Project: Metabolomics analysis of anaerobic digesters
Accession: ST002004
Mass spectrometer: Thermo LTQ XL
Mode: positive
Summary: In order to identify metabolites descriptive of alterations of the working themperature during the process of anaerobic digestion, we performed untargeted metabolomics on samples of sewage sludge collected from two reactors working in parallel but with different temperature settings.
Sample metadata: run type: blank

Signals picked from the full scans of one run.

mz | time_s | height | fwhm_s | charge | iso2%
436.253 | 1297 | 7.3e3 | 6 | - | -
526.430 | 1297 | 5.8e3 | 7 | - | -
96.921 | 1297 | 5.2e3 | 12 | - | -
458.346 | 1298 | 2.9e4 | 162 | - | -
480.279 | 1298 | 9.1e3 | 6 | - | -
193.142 | 1298 | 8.1e3 | 14 | - | -
166.106 | 1299 | 2.1e5 | 94 | - | -
164.123 | 1300 | 7.6e3 | 5 | - | -
164.079 | 1301 | 1.8e4 | 8 | - | -
463.302 | 1301 | 1.2e4 | 14 | - | -
81.987 | 1302 | 2.1e4 | 9 | - | -
286.108 | 1303 | 2.0e4 | 19 | - | -
268.097 | 1303 | 2.0e4 | 7 | - | -
378.321 | 1303 | 7.8e3 | 15 | - | -
107.055 | 1303 | 5.3e3 | 7 | - | -
286.121 | 1305 | 1.1e4 | 5 | - | -
164.125 | 1305 | 9.6e3 | 9 | - | -
194.117 | 1305 | 8.6e3 | 20 | - | -
199.180 | 1305 | 7.6e3 | 37 | - | -
524.304 | 1306 | 5.8e3 | 9 | - | -
77.071 | 1307 | 1.2e4 | 49 | - | -
56.049 | 1307 | 7.6e3 | 9 | - | -
391.284 | 1308 | 1.1e4 | 11 | - | -
289.113 | 1308 | 1.0e4 | 11 | - | -
124.086 | 1308 | 9.2e3 | 32 | - | -
166.113 | 1309 | 1.8e4 | 11 | - | -
242.087 | 1309 | 1.4e4 | 21 | - | -
503.376 | 1309 | 1.2e4 | 37 | - | -
104.106 | 1309 | 1.0e4 | 19 | - | -
222.151 | 1309 | 5.9e3 | 5 | - | -
153.090 | 1310 | 1.6e4 | 13 | - | -
151.096 | 1310 | 8.9e3 | 17 | - | -
281.189 | 1310 | 7.0e3 | 32 | - | -
287.116 | 1310 | 1.2e5 | 70 | 1 | -
178.125 | 1310 | 2.7e4 | 77 | - | -
114.091 | 1310 | 1.2e4 | 14 | - | -
224.128 | 1310 | 1.2e4 | 17 | - | -
590.424 | 1310 | 8.1e3 | 15 | - | -
328.320 | 1310 | 8.0e3 | 15 | - | -
274.237 | 1310 | 5.9e3 | 10 | - | -
112.895 | 1311 | 2.5e4 | 13 | - | -
241.049 | 1311 | 1.1e4 | 16 | - | -
60.044 | 1312 | 3.7e5 | 5 | - | -
286.107 | 1313 | 2.0e4 | 21 | - | -
83.060 | 1313 | 1.0e4 | 13 | - | -
194.618 | 1313 | 7.3e3 | 23 | - | -
98.975 | 1313 | 7.2e3 | 9 | - | -
206.991 | 1313 | 6.9e3 | 10 | - | -
526.431 | 1313 | 6.5e3 | 11 | - | -
321.130 | 1313 | 5.9e3 | 15 | - | -
268.103 | 1314 | 1.4e4 | 18 | - | -
263.178 | 1314 | 1.0e4 | 40 | - | -
378.321 | 1315 | 7.4e3 | 9 | - | -
195.122 | 1316 | 6.4e3 | 7 | - | -
100.112 | 1316 | 4.9e3 | 8 | - | -
268.099 | 1317 | 1.1e4 | 22 | - | -
247.209 | 1317 | 8.8e3 | 41 | - | -
146.093 | 1318 | 1.8e4 | 25 | - | -
358.367 | 1318 | 1.2e4 | 41 | - | -
459.350 | 1318 | 1.1e4 | 21 | - | -
267.171 | 1318 | 7.5e3 | 8 | - | -
222.151 | 1318 | 6.2e3 | 9 | - | -
77.004 | 1318 | 6.1e3 | 9 | - | -
326.065 | 1319 | 1.7e4 | 10 | - | -
325.073 | 1319 | 1.5e4 | 52 | - | -
56.049 | 1319 | 1.0e4 | 5 | - | -
193.142 | 1319 | 6.5e3 | 35 | - | -
391.223 | 1319 | 6.3e3 | 9 | - | -
149.082 | 1319 | 5.9e3 | 11 | - | -
289.113 | 1320 | 1.0e4 | 30 | - | -
213.934 | 1320 | 8.7e3 | 23 | - | -
164.114 | 1321 | 8.4e4 | 7 | - | -
212.086 | 1321 | 1.3e4 | 22 | - | -
60.057 | 1321 | 9.9e3 | 33 | - | -
151.096 | 1322 | 6.4e3 | 7 | - | -
165.109 | 1324 | 3.6e5 | 22 | - | -
114.091 | 1324 | 1.6e4 | 39 | - | -
419.277 | 1324 | 1.2e4 | 6 | - | -
274.237 | 1324 | 9.9e3 | 6 | - | -
415.324 | 1324 | 7.3e3 | 14 | - | -
95.060 | 1324 | 7.1e3 | 11 | - | -
165.965 | 1324 | 6.2e3 | 5 | - | -
262.201 | 1324 | 6.1e3 | 9 | - | -
147.096 | 1324 | 5.6e3 | 11 | - | -
112.895 | 1325 | 3.0e4 | 55 | - | -
79.990 | 1325 | 8.9e3 | 10 | - | -
130.058 | 1325 | 5.7e3 | 18 | - | -
526.429 | 1326 | 5.1e3 | 9 | - | -
123.091 | 1327 | 3.6e5 | 5 | - | -
60.057 | 1328 | 9.1e3 | 12 | - | -
69.044 | 1328 | 6.1e3 | 6 | - | -
524.303 | 1328 | 4.9e3 | 10 | - | -
325.068 | 1329 | 7.1e3 | 6 | - | -
81.987 | 1330 | 3.2e4 | 32 | - | -
286.106 | 1331 | 1.6e4 | 21 | - | -
286.122 | 1331 | 1.0e4 | 13 | - | -
109.076 | 1331 | 5.3e3 | 9 | - | -
328.320 | 1333 | 1.2e4 | 17 | - | -
384.082 | 1333 | 7.6e3 | 11 | - | -
256.964 | 1334 | 8.9e3 | 32 | - | -
155.154 | 1334 | 7.4e3 | 33 | - | -
151.096 | 1334 | 6.8e3 | 9 | - | -
95.060 | 1334 | 6.2e3 | 7 | - | -
288.117 | 1335 | 1.2e4 | 17 | - | -
204.015 | 1335 | 5.8e3 | 9 | - | -
164.114 | 1337 | 5.2e4 | 5 | - | -
164.079 | 1337 | 1.8e4 | 20 | - | -
436.254 | 1337 | 6.8e3 | 9 | - | -
247.209 | 1337 | 8.5e3 | 13 | - | -
178.125 | 1339 | 1.8e4 | 8 | - | -
139.991 | 1339 | 7.8e3 | 17 | - | -
399.999 | 1339 | 7.8e3 | 14 | - | -
195.122 | 1340 | 1.0e4 | 10 | - | -
83.060 | 1340 | 1.0e4 | 20 | - | -
95.024 | 1340 | 8.4e3 | 13 | - | -
130.059 | 1340 | 8.0e3 | 7 | - | -
267.171 | 1340 | 7.2e3 | 29 | - | -
526.429 | 1340 | 6.6e3 | 9 | - | -
158.153 | 1340 | 6.4e3 | 7 | - | -
119.089 | 1340 | 5.0e3 | 10 | - | -
391.284 | 1341 | 9.3e3 | 43 | - | -
138.938 | 1341 | 6.8e3 | 38 | - | -
463.302 | 1342 | 8.7e3 | 28 | - | -
378.321 | 1342 | 8.6e3 | 21 | - | -
98.975 | 1342 | 6.2e3 | 8 | - | -
415.324 | 1342 | 5.5e3 | 21 | - | -
391.224 | 1343 | 6.7e3 | 21 | - | -
480.279 | 1343 | 6.5e3 | 9 | - | -
243.287 | 1343 | 4.7e3 | 5 | - | -
123.091 | 1344 | 3.7e5 | 5 | - | -
164.140 | 1344 | 1.8e4 | 18 | - | -
164.090 | 1344 | 7.4e3 | 24 | - | -
247.209 | 1344 | 5.1e3 | 12 | - | -
146.094 | 1346 | 1.9e4 | 8 | - | -
166.114 | 1346 | 1.7e4 | 40 | - | -
286.121 | 1346 | 1.4e4 | 28 | - | -
268.097 | 1347 | 1.7e4 | 10 | - | -
222.152 | 1347 | 6.3e3 | 7 | - | -
95.060 | 1348 | 8.9e3 | 6 | - | -
316.985 | 1348 | 5.2e3 | 10 | - | -
77.004 | 1349 | 5.0e3 | 8 | - | -
325.072 | 1350 | 1.6e4 | 16 | - | -
164.125 | 1350 | 6.4e3 | 14 | - | -
60.057 | 1350 | 5.6e3 | 12 | - | -
123.091 | 1351 | 3.6e5 | 8 | - | -
165.109 | 1351 | 3.1e5 | 6 | - | -
328.320 | 1351 | 7.8e3 | 7 | - | -
69.044 | 1351 | 6.2e3 | 10 | - | -
262.201 | 1353 | 5.2e3 | 7 | - | -
286.106 | 1354 | 1.5e4 | 33 | - | -
178.125 | 1356 | 2.1e4 | 72 | - | -
146.093 | 1356 | 1.9e4 | 5 | - | -
124.095 | 1356 | 1.4e4 | 14 | - | -
146.099 | 1356 | 1.4e4 | 14 | - | -
130.058 | 1356 | 8.2e3 | 10 | - | -
194.621 | 1356 | 5.9e3 | 26 | - | -
465.733 | 1356 | 5.7e3 | 10 | - | -
83.060 | 1356 | 6.5e3 | 14 | - | -
98.975 | 1356 | 5.6e3 | 13 | - | -
165.109 | 1357 | 3.4e5 | 4 | - | -
164.099 | 1357 | 1.5e4 | 23 | - | -
482.404 | 1357 | 7.8e3 | 23 | - | -
496.418 | 1357 | 5.2e3 | 7 | - | -
287.116 | 1358 | 9.6e4 | 67 | - | -
260.222 | 1358 | 8.0e3 | 9 | - | -
345.170 | 1358 | 6.7e3 | 12 | - | -
164.114 | 1360 | 3.6e4 | 5 | - | -
326.068 | 1360 | 1.6e4 | 5 | - | -
69.044 | 1360 | 7.5e3 | 6 | - | -
61.047 | 1360 | 7.5e3 | 15 | - | -
286.108 | 1361 | 1.5e4 | 6 | - | -
165.109 | 1362 | 3.5e5 | 16 | - | -
166.106 | 1362 | 2.1e5 | 71 | - | -
193.142 | 1362 | 7.4e3 | 5 | - | -
328.320 | 1362 | 7.2e3 | 10 | - | -
172.152 | 1362 | 5.1e3 | 7 | - | -
77.004 | 1362 | 4.6e3 | 8 | - | -
195.122 | 1363 | 7.4e3 | 45 | - | -
567.329 | 1363 | 6.1e3 | 9 | - | -
247.209 | 1364 | 7.4e3 | 8 | - | -
286.119 | 1365 | 3.3e4 | 5 | - | -
330.336 | 1365 | 1.3e4 | 23 | - | -
306.263 | 1365 | 1.1e4 | 28 | - | -
81.044 | 1365 | 1.1e4 | 48 | - | -
438.378 | 1365 | 7.9e3 | 70 | - | -
109.075 | 1365 | 7.4e3 | 16 | - | -
95.024 | 1365 | 6.5e3 | 32 | - | -
158.154 | 1365 | 6.1e3 | 4 | - | -
316.985 | 1365 | 5.1e3 | 9 | - | -
166.114 | 1365 | 1.7e4 | 19 | - | -
194.117 | 1365 | 8.0e3 | 30 | - | -
222.163 | 1366 | 1.6e4 | 15 | - | -
325.072 | 1366 | 1.1e4 | 10 | - | -
140.001 | 1367 | 7.9e4 | 44 | - | -
114.091 | 1367 | 1.5e4 | 7 | - | -
268.099 | 1367 | 1.3e4 | 5 | - | -
400.000 | 1367 | 8.3e3 | 5 | - | -
222.152 | 1367 | 5.0e3 | 10 | - | -
164.120 | 1368 | 1.6e4 | 33 | - | -
463.302 | 1368 | 1.1e4 | 10 | - | -
